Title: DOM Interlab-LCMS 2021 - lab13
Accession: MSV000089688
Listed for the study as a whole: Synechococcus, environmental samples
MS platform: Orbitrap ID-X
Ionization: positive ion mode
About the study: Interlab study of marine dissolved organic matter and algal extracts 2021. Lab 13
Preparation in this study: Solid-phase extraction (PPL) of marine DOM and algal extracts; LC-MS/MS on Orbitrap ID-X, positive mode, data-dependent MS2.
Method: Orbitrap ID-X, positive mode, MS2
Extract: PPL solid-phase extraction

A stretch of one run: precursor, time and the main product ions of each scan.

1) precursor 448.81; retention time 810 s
(69.14 7),
(81.15 7),
(95.18 7),
(109.21 7),
(121.22 5),
(123.24 5),
(139.21 15),
(153.28 5),
(279.51 18),
(281.53 100),
(282.53 13),
(311.57 14),
(417.71 6),
(448.76 11)

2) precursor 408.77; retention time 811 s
(69.14 6),
(83.17 4),
(89.15 39),
(95.18 5),
(130.22 4),
(133.22 28),
(151.25 5),
(173.55 7),
(177.29 4),
(195.32 100),
(196.32 7),
(197.39 4),
(391.73 3),
(408.70 19)

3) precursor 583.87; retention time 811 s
(89.15 70),
(121.22 8),
(133.22 75),
(155.22 14),
(173.54 15),
(177.29 19),
(211.34 9),
(277.49 9),
(371.60 100),
(449.64 8),
(463.67 11),
(550.80 10),
(583.87 90),
(583.94 10)

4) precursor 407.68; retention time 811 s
(69.14 34),
(81.15 8),
(83.17 11),
(89.15 49),
(133.22 25),
(195.32 100),
(199.31 29),
(237.36 21),
(263.40 9),
(265.42 25),
(281.43 17),
(389.67 18),
(407.68 56),
(407.70 74)

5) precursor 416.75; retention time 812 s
(69.14 22),
(81.15 37),
(95.18 51),
(109.21 42),
(123.24 21),
(135.25 20),
(289.54 45),
(307.57 39),
(317.56 80),
(321.60 79),
(335.59 100),
(353.62 77),
(367.65 88),
(368.65 19)

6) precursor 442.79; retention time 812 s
(81.15 38),
(95.18 75),
(107.19 35),
(109.21 54),
(123.24 45),
(125.22 37),
(149.28 58),
(173.54 100),
(203.33 72),
(205.40 71),
(223.43 56),
(361.63 40),
(393.69 77),
(425.75 36)

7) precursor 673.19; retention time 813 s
(87.13 7),
(89.15 93),
(130.22 9),
(131.20 4),
(133.22 94),
(134.22 5),
(177.29 31),
(221.36 8),
(283.46 4),
(415.67 5),
(459.74 100),
(460.74 24),
(672.98 6),
(673.19 55)

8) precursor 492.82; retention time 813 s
(178.30 13),
(201.31 38),
(238.38 45),
(288.52 12),
(289.45 24),
(302.55 31),
(348.60 63),
(349.60 16),
(362.63 100),
(363.63 22),
(432.74 59),
(433.74 24),
(492.82 40),
(492.86 10)

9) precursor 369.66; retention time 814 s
(95.18 12),
(114.20 19),
(121.22 14),
(173.54 23),
(221.37 14),
(282.56 15),
(291.56 13),
(310.62 21),
(319.58 40),
(324.65 23),
(369.61 18),
(369.66 42),
(369.75 13),
(369.79 100)

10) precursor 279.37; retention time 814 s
(72.51 14),
(93.16 12),
(129.92 12),
(146.84 13),
(146.85 15),
(153.99 12),
(164.54 16),
(171.13 12),
(173.54 27),
(182.32 14),
(201.24 19),
(202.25 25),
(219.27 55),
(220.28 100)

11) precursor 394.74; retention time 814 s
(71.16 9),
(85.19 5),
(89.15 70),
(90.15 2),
(107.18 5),
(130.22 8),
(133.22 39),
(151.25 8),
(177.29 9),
(195.32 100),
(196.32 8),
(377.70 30),
(378.70 6)

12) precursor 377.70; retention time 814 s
(71.16 25),
(73.10 8),
(85.19 16),
(89.15 100),
(117.17 11),
(133.22 43),
(151.25 21),
(173.55 11),
(177.29 11),
(179.27 8),
(195.32 55),
(318.59 13),
(377.64 10),
(377.70 8)

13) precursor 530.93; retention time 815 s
(81.15 19),
(95.18 20),
(109.21 49),
(149.28 15),
(155.26 68),
(173.29 55),
(187.32 100),
(188.32 15),
(195.33 19),
(203.33 15),
(227.39 25),
(277.49 74),
(295.52 18),
(309.55 55)

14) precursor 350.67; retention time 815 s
(71.16 27),
(85.19 16),
(89.15 96),
(90.15 4),
(97.20 2),
(107.18 4),
(130.22 11),
(133.22 27),
(151.25 100),
(152.25 5),
(173.54 3),
(271.53 2),
(333.63 39),
(334.63 8)

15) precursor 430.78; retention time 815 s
(81.15 42),
(83.17 27),
(95.18 41),
(109.21 33),
(123.24 29),
(245.47 34),
(263.50 34),
(303.57 24),
(321.60 45),
(331.59 41),
(335.63 53),
(349.62 100),
(353.66 30),
(381.68 90)

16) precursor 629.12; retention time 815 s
(87.13 6),
(89.15 97),
(90.15 3),
(130.22 9),
(133.22 94),
(134.22 4),
(173.54 3),
(177.29 29),
(221.36 6),
(327.53 5),
(371.60 5),
(415.67 100),
(416.67 23),
(629.12 48)

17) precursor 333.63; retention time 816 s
(69.14 3),
(71.16 31),
(85.19 16),
(89.15 100),
(90.15 3),
(97.20 2),
(107.18 6),
(130.22 4),
(133.22 20),
(151.25 46),
(152.25 2),
(165.22 3),
(173.55 3),
(333.61 2)

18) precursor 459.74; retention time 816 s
(73.14 8),
(83.17 5),
(85.19 5),
(89.15 100),
(101.20 7),
(145.27 58),
(146.27 4),
(175.19 37),
(201.23 6),
(263.33 6),
(319.45 62),
(320.45 10),
(459.74 14),
(459.77 6)

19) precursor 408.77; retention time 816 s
(71.16 5),
(73.10 9),
(85.19 4),
(89.15 47),
(107.18 4),
(130.22 5),
(133.22 32),
(151.25 5),
(173.54 5),
(177.29 7),
(195.32 100),
(196.32 8),
(363.67 14),
(391.73 3)

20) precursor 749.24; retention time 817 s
(138.94 7),
(169.07 7),
(173.54 100),
(176.37 9),
(195.49 11),
(232.08 8),
(248.81 7),
(268.10 9),
(312.48 9),
(349.19 8),
(386.52 8),
(473.25 8),
(571.94 9),
(749.24 10)

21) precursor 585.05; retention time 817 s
(87.13 5),
(89.15 100),
(90.15 17),
(130.22 8),
(133.22 82),
(134.22 22),
(173.54 6),
(177.29 24),
(178.29 10),
(283.46 4),
(328.53 4),
(371.60 55),
(372.60 67),
(373.60 15)

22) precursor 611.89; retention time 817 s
(503.74 29),
(504.75 10),
(535.80 19),
(536.81 9),
(551.81 4),
(552.82 4),
(567.86 21),
(568.86 9),
(579.84 25),
(580.84 11),
(593.86 8),
(594.87 5),
(611.89 100),
(612.01 6)

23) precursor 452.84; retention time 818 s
(89.15 45),
(130.22 4),
(133.22 37),
(151.25 4),
(177.29 7),
(195.32 4),
(239.39 100),
(240.39 8),
(435.80 4),
(452.76 2)

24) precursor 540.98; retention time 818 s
(87.13 2),
(89.15 70),
(90.15 3),
(130.22 7),
(133.22 73),
(134.22 5),
(177.29 18),
(221.36 3),
(239.39 4),
(283.46 5),
(327.53 100),
(328.53 22),
(523.94 3),
(540.98 14)

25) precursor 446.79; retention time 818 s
(81.15 20),
(95.18 24),
(121.22 20),
(125.22 23),
(135.25 23),
(173.54 33),
(199.29 100),
(203.33 39),
(305.55 43),
(333.57 40),
(337.61 34),
(365.63 38),
(415.72 80),
(446.77 21)

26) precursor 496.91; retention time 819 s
(89.15 95),
(90.15 17),
(109.21 4),
(130.22 4),
(133.22 67),
(134.22 22),
(177.29 20),
(178.29 8),
(195.32 6),
(239.39 5),
(283.46 100),
(284.46 81),
(285.46 14),
(480.87 4)

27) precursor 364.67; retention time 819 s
(71.16 18),
(73.10 100),
(85.19 12),
(89.15 73),
(130.22 9),
(133.22 23),
(151.25 93),
(152.25 5),
(179.27 9),
(319.60 25),
(320.61 6),
(333.57 4),
(333.61 6),
(347.62 9)

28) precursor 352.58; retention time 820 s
(89.15 17),
(95.18 11),
(109.21 9),
(111.15 8),
(151.25 8),
(173.54 10),
(195.32 9),
(242.52 13),
(292.50 27),
(310.52 12),
(338.55 29),
(352.58 100),
(352.63 7),
(352.67 8)

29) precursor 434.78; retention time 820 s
(89.15 9),
(97.20 4),
(107.19 3),
(125.22 4),
(133.22 6),
(135.21 2),
(173.54 4),
(203.33 4),
(215.34 4),
(229.37 100),
(230.38 11),
(239.39 9),
(259.41 21),
(434.76 2)

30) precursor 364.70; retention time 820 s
(71.16 15),
(73.10 55),
(85.19 7),
(89.15 74),
(107.18 4),
(117.17 4),
(133.22 15),
(151.25 100),
(152.25 5),
(179.27 7),
(319.60 12),
(333.57 4),
(333.61 7),
(347.62 5)
